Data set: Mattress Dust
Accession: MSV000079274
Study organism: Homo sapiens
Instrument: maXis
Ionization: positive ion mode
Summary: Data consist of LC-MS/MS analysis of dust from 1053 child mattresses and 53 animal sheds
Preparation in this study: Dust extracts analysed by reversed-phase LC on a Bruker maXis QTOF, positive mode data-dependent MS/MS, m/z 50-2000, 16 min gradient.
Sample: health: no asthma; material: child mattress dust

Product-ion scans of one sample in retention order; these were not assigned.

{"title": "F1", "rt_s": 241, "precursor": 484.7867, "data": [[233.069, 409], [305.160, 372], [349.186, 740], [393.208, 999], [437.240, 515], [438.241, 467], [440.225, 460]]}

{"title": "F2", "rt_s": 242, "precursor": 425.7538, "data": [[133.087, 999], [144.077, 425], [166.090, 747], [177.110, 767], [233.067, 515]]}

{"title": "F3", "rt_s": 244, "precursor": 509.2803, "data": [[133.087, 32], [177.113, 28], [349.180, 35], [393.215, 21], [437.230, 39], [449.237, 22], [481.264, 31], [482.258, 36], [484.765, 33], [493.254, 54], [506.268, 82], [506.769, 139], [507.269, 39], [509.275, 999]]}

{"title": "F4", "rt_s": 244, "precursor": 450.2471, "data": [[111.047, 25], [133.087, 41], [207.052, 26], [221.136, 22], [233.069, 28], [425.719, 23], [447.245, 37], [447.734, 49], [448.240, 37], [450.245, 999]]}

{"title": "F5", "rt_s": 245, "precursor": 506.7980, "data": [[133.088, 491], [233.073, 601], [393.214, 520], [405.204, 447], [484.254, 999], [484.753, 438]]}

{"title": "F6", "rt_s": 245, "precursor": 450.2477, "data": [[133.088, 50], [177.109, 44], [207.057, 39], [447.233, 40], [448.236, 52], [450.246, 999]]}

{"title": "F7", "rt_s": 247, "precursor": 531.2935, "data": [[133.088, 23], [177.114, 16], [217.108, 17], [305.159, 20], [361.182, 18], [393.214, 35], [405.217, 21], [437.238, 29], [449.247, 17], [481.265, 43], [493.265, 33], [506.774, 18], [525.285, 26], [528.282, 77], [528.783, 81], [529.282, 81], [529.788, 19], [531.289, 999]]}

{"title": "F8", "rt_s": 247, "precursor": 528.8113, "data": [[177.114, 383], [217.103, 429], [233.066, 383], [305.164, 408], [349.182, 345], [437.238, 650], [438.248, 585], [449.236, 545], [481.263, 999], [493.262, 510], [506.269, 737], [525.291, 728]]}

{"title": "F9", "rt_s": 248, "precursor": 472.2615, "data": [[133.086, 44], [177.114, 35], [277.093, 25], [469.247, 63], [469.755, 51], [470.252, 22], [472.257, 999]]}

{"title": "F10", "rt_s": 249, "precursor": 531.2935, "data": [[437.240, 62], [528.276, 67], [528.784, 80], [531.289, 999]]}

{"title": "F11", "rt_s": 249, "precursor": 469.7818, "data": [[133.086, 999], [144.077, 575], [177.110, 758], [227.099, 816], [240.108, 589], [251.084, 618]]}

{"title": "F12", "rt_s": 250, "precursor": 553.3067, "data": [[133.085, 22], [177.111, 19], [305.156, 18], [349.179, 31], [393.195, 13], [405.202, 16], [437.235, 20], [449.235, 21], [481.259, 15], [493.262, 16], [528.275, 12], [528.771, 12], [550.293, 70], [550.796, 67], [551.296, 52], [551.802, 12], [553.302, 999]]}

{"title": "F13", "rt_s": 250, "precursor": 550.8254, "data": [[189.045, 497], [277.092, 484], [305.158, 836], [349.177, 635], [393.208, 463], [437.239, 682], [438.241, 450], [449.233, 613], [481.261, 596], [482.263, 459], [493.266, 999], [525.289, 737], [537.287, 699]]}

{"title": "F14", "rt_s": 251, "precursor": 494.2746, "data": [[133.086, 31], [144.076, 46], [177.111, 39], [221.138, 15], [277.096, 15], [435.228, 14], [469.251, 15], [491.263, 69], [491.761, 44], [492.268, 20], [492.755, 23], [494.269, 999]]}

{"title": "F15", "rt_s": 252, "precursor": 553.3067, "data": [[133.086, 97], [550.291, 87], [550.794, 90], [553.302, 999]]}

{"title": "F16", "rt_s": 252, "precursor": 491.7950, "data": [[133.089, 753], [144.076, 502], [177.109, 999], [188.917, 697], [218.092, 822]]}

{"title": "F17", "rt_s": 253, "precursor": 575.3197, "data": [[166.088, 17], [177.111, 24], [277.088, 17], [393.207, 17], [405.221, 25], [437.239, 25], [449.233, 17], [481.263, 32], [525.292, 21], [537.289, 17], [572.306, 54], [572.809, 52], [573.313, 43], [573.813, 19], [575.315, 999]]}

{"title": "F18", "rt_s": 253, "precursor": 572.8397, "data": [[133.085, 887], [177.111, 493], [305.154, 823], [349.178, 683], [393.215, 650], [394.207, 613], [437.235, 999], [449.228, 887], [481.257, 803], [493.268, 706], [525.296, 516], [551.299, 771]]}

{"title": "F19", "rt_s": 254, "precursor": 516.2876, "data": [[133.086, 48], [144.076, 28], [166.088, 22], [177.112, 16], [188.100, 13], [240.109, 20], [277.090, 12], [513.277, 30], [513.773, 30], [516.284, 999]]}

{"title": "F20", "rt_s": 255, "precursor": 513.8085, "data": [[133.084, 903], [144.075, 662], [166.089, 489], [177.112, 999], [221.138, 411], [347.156, 470], [491.273, 400]]}

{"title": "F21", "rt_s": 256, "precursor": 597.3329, "data": [[305.157, 21], [437.242, 31], [481.260, 27], [525.287, 29], [537.291, 22], [594.318, 46], [594.815, 45], [595.326, 34], [597.326, 999]]}

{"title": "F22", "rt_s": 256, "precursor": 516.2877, "data": [[177.111, 62], [513.775, 51], [516.282, 999]]}

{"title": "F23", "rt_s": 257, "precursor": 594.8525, "data": [[133.091, 657], [393.211, 999], [525.284, 760]]}

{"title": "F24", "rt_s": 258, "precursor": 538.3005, "data": [[133.086, 40], [144.076, 45], [166.090, 35], [535.294, 35], [535.780, 23], [536.286, 25], [538.296, 999]]}

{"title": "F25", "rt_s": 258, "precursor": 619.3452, "data": [[133.086, 19], [349.181, 19], [393.210, 25], [437.234, 13], [449.240, 12], [481.262, 12], [493.262, 14], [525.289, 23], [537.279, 14], [569.311, 16], [581.308, 17], [616.329, 57], [616.835, 51], [617.338, 47], [619.342, 999]]}

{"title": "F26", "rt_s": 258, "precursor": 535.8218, "data": [[133.084, 803], [166.088, 421], [177.111, 999]]}

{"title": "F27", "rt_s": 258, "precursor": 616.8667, "data": [[133.085, 801], [177.109, 640], [305.160, 399], [349.176, 392], [393.215, 615], [481.258, 841], [525.292, 999], [537.280, 496], [594.310, 539]]}

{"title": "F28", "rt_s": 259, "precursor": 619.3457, "data": [[144.079, 33], [481.269, 38], [525.302, 35], [537.286, 42], [569.305, 42], [616.331, 76], [616.834, 64], [619.342, 999]]}

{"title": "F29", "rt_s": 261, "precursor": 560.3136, "data": [[144.080, 61], [177.109, 37], [557.296, 40], [557.803, 46], [560.310, 999]]}

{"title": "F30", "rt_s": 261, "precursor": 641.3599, "data": [[333.053, 25], [569.325, 20], [638.346, 36], [638.847, 21], [639.345, 29], [641.354, 999]]}
